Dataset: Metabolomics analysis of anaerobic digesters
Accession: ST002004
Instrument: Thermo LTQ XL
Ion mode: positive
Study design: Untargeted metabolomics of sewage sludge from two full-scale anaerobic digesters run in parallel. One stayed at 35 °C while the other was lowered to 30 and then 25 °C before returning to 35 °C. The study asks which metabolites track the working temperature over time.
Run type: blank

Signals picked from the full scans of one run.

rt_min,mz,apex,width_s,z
16.74,178.125,2.1e4,12,-
16.74,114.091,1.9e4,8,-
16.74,268.102,8.6e3,13,-
16.76,165.109,1.6e5,14,-
16.76,59.061,2.2e4,4,-
16.76,200.029,1.8e4,10,-
16.76,200.105,6.8e3,9,-
16.77,256.946,1.1e4,15,-
16.77,256.952,1.0e4,22,-
16.77,150.094,1.0e4,8,-
16.77,358.368,9.6e3,12,-
16.80,88.075,8.8e4,37,-
16.80,90.526,1.2e4,5,-
16.80,655.382,9.2e3,5,-
16.80,256.957,8.3e3,19,-
16.80,98.965,6.7e3,7,-
16.82,136.940,1.3e5,4,-
16.82,164.106,6.0e4,16,-
16.82,286.107,1.1e4,11,-
16.82,208.990,9.9e3,21,-
16.82,83.060,9.8e3,12,-
16.82,288.117,8.9e3,4,-
16.85,524.305,9.9e3,9,-
16.85,228.494,9.3e3,12,-
16.85,146.099,9.1e3,11,-
16.85,164.119,8.9e3,21,-
16.86,165.109,1.6e5,7,-
16.86,74.096,1.3e5,103,-
16.86,287.116,7.7e4,10,-
16.86,118.086,2.6e4,6,-
16.86,204.141,1.2e4,12,-
16.86,436.253,9.1e3,8,-
16.86,131.162,8.9e3,15,-
16.86,321.131,8.3e3,5,-
16.86,355.945,7.8e3,8,-
16.88,136.940,1.8e5,46,-
16.89,200.027,3.4e4,30,-
16.89,200.019,2.6e4,16,-
16.89,325.069,1.1e4,7,-
16.89,330.897,1.1e4,20,-
16.89,105.042,6.7e3,9,-
16.89,96.921,6.5e3,10,-
16.91,325.072,1.6e4,21,-
16.91,158.987,1.5e4,11,-
16.91,81.520,1.1e4,18,-
16.92,59.061,3.1e4,3,-
16.92,200.018,2.8e4,19,-
16.92,164.115,2.5e4,13,-
16.92,458.350,1.3e4,5,-
16.92,124.086,1.2e4,16,-
16.92,503.376,1.0e4,12,-
16.92,194.619,8.8e3,29,-
16.92,163.132,8.5e3,19,-
16.92,185.021,6.8e3,11,-
16.92,378.321,6.7e3,11,-
16.94,109.076,8.2e3,25,-
16.94,261.047,7.2e3,9,-
16.94,459.351,6.5e3,8,-
16.95,207.159,9.6e3,41,-
16.97,146.093,2.0e4,5,-
16.97,391.284,1.3e4,55,-
16.97,268.103,9.3e3,11,-
16.97,356.352,6.2e3,12,-
16.98,200.042,1.4e4,19,-
16.99,98.975,2.2e4,12,-
17.01,256.947,9.3e3,11,-
17.01,139.992,7.1e3,12,-
17.01,98.965,6.9e3,9,-
17.02,114.091,1.6e4,25,-
17.02,200.032,1.0e4,9,-
17.02,196.954,9.0e3,9,-
17.02,288.117,7.2e3,15,-
17.04,507.328,1.1e4,25,-
17.04,267.171,6.9e3,5,-
17.05,358.367,8.1e3,14,-
17.05,223.010,6.6e3,5,-
17.07,277.104,1.3e4,40,-
17.07,411.322,9.3e3,12,-
17.07,286.105,9.3e3,4,-
17.07,158.153,7.9e3,7,-
17.08,146.094,1.6e4,8,-
17.08,60.057,1.5e4,18,-
17.08,98.000,1.2e4,12,-
17.08,524.304,1.1e4,12,-
17.08,157.998,9.6e3,15,-
17.10,321.130,8.6e3,26,-
17.10,200.063,5.3e3,8,-
17.11,330.336,1.2e4,26,-
17.11,326.066,1.2e4,12,-
17.11,306.264,1.1e4,18,-
17.11,274.274,1.0e4,4,-
17.13,139.993,9.5e3,4,-
17.14,356.472,1.2e4,20,-
17.14,139.988,6.7e3,15,-
17.16,325.072,1.3e4,13,-
17.16,166.113,1.2e4,28,-
17.16,83.060,1.1e4,44,-
17.16,391.224,8.0e3,9,-
17.16,195.122,6.9e3,8,-
17.17,98.975,2.7e4,4,-
